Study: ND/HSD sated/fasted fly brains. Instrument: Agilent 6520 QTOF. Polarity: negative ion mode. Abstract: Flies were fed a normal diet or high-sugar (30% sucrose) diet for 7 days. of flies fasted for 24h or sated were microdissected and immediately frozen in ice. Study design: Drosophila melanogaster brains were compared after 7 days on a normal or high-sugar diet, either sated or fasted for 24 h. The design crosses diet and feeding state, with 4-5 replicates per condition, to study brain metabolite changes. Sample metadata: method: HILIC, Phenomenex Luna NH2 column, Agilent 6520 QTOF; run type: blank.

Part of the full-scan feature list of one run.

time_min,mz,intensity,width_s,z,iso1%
0.41,208.069,1.9e3,28,-,-
0.51,210.924,2.5e3,79,-,-
0.54,247.047,1.7e3,38,-,-
0.81,337.900,1.4e3,26,-,-
0.84,208.071,1.5e3,14,-,-
0.87,983.995,1.5e3,91,-,-
0.92,194.938,1.6e3,46,-,-
0.94,249.024,1.3e3,30,-,-
1.17,208.070,1.8e3,60,-,-
1.24,270.881,1.4e3,34,-,-
1.26,249.030,1.4e3,12,-,-
1.27,285.099,2.3e3,75,-,-
1.69,585.342,2.4e3,10,1,39
1.69,372.303,1.8e3,10,-,-
1.71,336.327,4.7e4,10,1,26
1.71,426.358,2.9e4,9,1,26
1.71,396.347,6.1e3,10,1,28
1.71,242.176,3.2e3,10,1,27
1.71,356.333,2.8e3,10,1,29
1.71,308.296,2.4e3,9,1,25
1.72,366.337,1.1e4,9,1,25
1.72,59.015,8.1e3,10,-,-
1.72,428.349,3.1e3,6,-,-
1.72,350.305,2.7e3,8,1,31
1.72,412.342,2.1e3,8,1,38
1.72,368.322,1.7e3,9,-,-
1.72,334.311,1.3e3,8,-,-
1.74,402.314,6.2e3,10,1,29
1.74,352.321,1.5e3,8,-,-
1.81,208.934,2.6e3,17,-,-
1.81,233.924,1.9e3,14,-,-
1.82,232.925,7.5e3,15,-,-
1.82,247.044,3.6e3,11,-,-
1.82,288.910,1.6e3,12,-,-
1.82,233.046,1.6e3,26,-,-
1.84,325.019,1.4e3,12,-,-
1.86,286.912,3.3e3,16,-,-
1.87,310.900,1.3e3,16,-,-
1.91,210.922,1.8e3,14,-,-
1.91,174.956,1.7e3,26,-,-
1.91,141.016,1.3e3,35,-,-
1.94,132.936,1.3e3,30,-,-
2.09,428.348,2.0e3,35,-,-
2.09,372.303,1.5e3,31,-,-
2.16,366.337,1.3e4,24,1,25
2.16,585.341,2.0e3,22,-,-
2.16,334.311,1.9e3,21,-,-
2.16,397.350,1.7e3,26,-,-
2.17,368.326,1.4e3,16,-,-
2.19,350.306,2.3e3,33,-,-
2.21,336.327,9.6e4,23,1,26
2.21,364.357,1.5e3,23,-,-
2.26,356.333,5.9e3,25,1,32
2.26,308.296,5.3e3,21,1,28
2.27,338.333,3.9e3,23,1,13
2.31,150.934,2.3e3,25,-,-
2.32,123.012,1.4e3,17,-,-
2.34,116.963,2.0e3,48,-,-
2.41,212.074,1.3e3,22,-,-
2.42,368.321,1.5e3,10,-,-
2.44,155.946,2.9e3,13,-,-
2.44,205.159,1.7e3,17,-,-
2.44,152.931,1.7e3,28,-,-
2.46,172.957,3.2e4,14,-,-
2.46,154.947,2.4e4,14,-,-
2.46,173.957,3.7e3,13,-,-
2.46,174.955,3.3e3,15,-,-
2.46,404.307,2.3e3,12,-,-
2.49,156.946,2.2e3,15,-,-
2.49,727.994,1.7e3,16,-,-
2.49,285.047,1.5e3,16,1,26
2.49,261.062,1.4e3,14,-,-
2.51,982.991,1.5e4,17,1,20
2.51,1001.919,1.4e4,20,1,23
2.51,999.921,1.4e4,20,-,-
2.51,1040.038,1.3e4,75,1,27
2.51,957.969,1.0e4,18,-,-
2.51,136.936,6.0e3,14,-,-
2.51,956.974,5.8e3,17,-,-
2.51,1033.988,5.1e3,19,1,30
2.51,186.972,4.5e3,15,1,17
2.51,997.013,4.3e3,18,1,20
2.51,1010.026,3.0e3,15,1,26
2.51,352.858,2.2e3,12,-,-
2.51,168.962,1.8e3,16,-,-
2.51,691.975,1.6e3,72,-,-
2.51,994.031,1.4e3,17,-,-
2.52,232.924,5.3e3,13,-,-
2.54,370.866,2.6e3,10,-,-
2.56,292.891,6.5e3,11,1,18
2.56,336.898,3.0e3,12,1,25
2.57,996.011,1.8e4,19,-,-
2.57,705.991,4.9e3,30,-,-
2.57,1015.984,4.8e3,15,1,36
2.57,310.901,2.7e3,11,-,-
2.59,966.997,6.2e4,16,1,21
2.59,966.001,5.2e4,16,-,-
2.59,955.971,2.8e4,16,-,-
2.59,235.180,3.9e3,7,-,-
2.59,1000.924,3.2e3,24,-,-
2.59,958.971,2.2e3,16,-,-
2.62,362.290,1.7e3,5,-,-
2.67,435.083,1.6e3,57,-,-
2.82,728.559,2.2e3,7,1,43
2.86,742.538,1.6e3,8,1,48
2.94,141.016,1.3e3,30,-,-
3.09,270.880,2.0e3,99,-,-
3.11,173.957,2.7e3,102,-,-
3.11,210.924,2.6e3,23,-,-
3.11,247.049,1.9e3,24,-,-
3.11,192.902,1.3e3,39,-,-
3.12,194.938,2.2e3,118,-,-
3.14,156.948,1.6e3,34,-,-
3.17,193.054,1.8e3,161,-,-
3.17,283.264,1.8e3,61,-,-
3.51,283.263,1.8e3,47,-,-
3.56,247.045,2.4e3,35,-,-
3.77,141.015,1.5e3,41,-,-
3.79,258.920,2.8e3,157,-,-
3.79,285.099,2.8e3,424,-,-
3.81,248.972,7.2e3,69,-,-
3.81,336.898,4.0e3,251,-,-
3.81,247.045,2.6e3,73,-,-
3.81,210.923,2.6e3,120,-,-
3.81,249.026,2.0e3,20,-,-
3.81,132.936,1.9e3,38,-,-
3.81,156.947,1.6e3,30,-,-
3.82,175.043,2.1e4,448,1,13
3.82,119.036,1.5e4,83,-,-
3.82,194.936,2.3e3,25,-,-
3.82,233.045,1.5e3,121,-,-
3.84,669.278,2.9e3,24,1,46
3.86,292.890,1.9e3,87,1,32
3.87,421.226,4.3e4,13,1,23
3.87,207.069,1.3e4,426,1,16
3.87,208.934,4.1e3,88,1,16
3.87,171.138,1.7e3,126,-,-
3.87,141.016,1.6e3,31,-,-
3.89,176.982,1.7e3,20,-,-
3.92,143.107,2.0e3,75,-,-
4.09,293.179,2.3e3,15,1,24
4.21,339.199,2.4e3,17,1,33
4.29,653.301,5.4e3,18,1,37
4.31,208.072,1.5e3,7,-,-
4.34,265.148,2.6e3,17,1,13
4.34,326.187,1.7e3,19,-,-
4.41,325.184,7.9e3,18,-,-
4.41,499.148,1.7e3,15,1,35
4.51,249.023,1.4e3,9,-,-
4.56,485.136,1.4e3,13,-,-
4.57,311.168,7.8e3,18,1,20
4.69,194.935,1.6e3,10,-,-
4.71,249.028,1.4e3,14,-,-
4.74,297.153,3.2e3,17,1,25
4.81,194.939,1.7e3,11,-,-
4.84,292.890,1.6e3,35,-,-
4.91,208.072,1.6e3,8,-,-
4.92,210.927,2.0e3,6,-,-
4.99,210.923,2.1e3,26,-,-
5.09,283.264,1.1e4,25,-,-
5.14,284.268,2.9e3,19,-,-
5.16,285.046,1.5e3,35,-,-
5.24,156.946,1.4e3,10,-,-
5.29,251.096,2.2e3,24,-,-
5.44,292.889,1.5e3,11,-,-
5.47,255.233,1.1e4,32,1,21
5.47,210.925,2.4e3,27,-,-
5.47,270.883,1.5e3,6,-,-
5.76,241.217,2.3e3,27,1,14
5.87,248.972,6.8e3,55,-,-
5.89,194.938,2.1e3,110,-,-
5.92,210.922,2.2e3,31,-,-
5.92,292.890,1.9e3,51,-,-
5.94,193.053,1.5e3,104,-,-
6.07,270.880,1.5e3,52,-,-
6.09,247.045,2.4e3,89,-,-
6.12,285.046,1.4e3,85,-,-
6.16,227.201,2.1e3,40,-,-
6.39,210.925,2.1e3,20,-,-
6.42,233.045,1.6e3,67,-,-
6.42,447.133,1.4e3,42,-,-
6.44,247.047,2.3e3,40,-,-
6.44,270.882,1.4e3,16,-,-
6.59,213.185,1.4e3,27,-,-
6.64,210.922,2.0e3,16,-,-
6.64,249.031,1.5e3,7,-,-
6.71,213.185,1.4e3,15,-,-
6.81,247.044,2.5e3,30,-,-
7.04,199.169,1.6e3,41,-,-
7.56,247.044,2.0e3,26,-,-
7.64,258.921,2.3e3,108,-,-
7.64,249.028,1.3e3,26,-,-
7.79,210.923,1.8e3,54,-,-
8.02,171.138,2.0e3,21,-,-
8.24,210.927,1.9e3,14,-,-
8.32,233.045,1.4e3,28,-,-
8.37,157.123,4.1e3,15,1,15
8.41,336.898,2.9e3,91,1,24
8.41,249.030,1.4e3,18,-,-
8.44,193.054,1.8e3,164,-,-
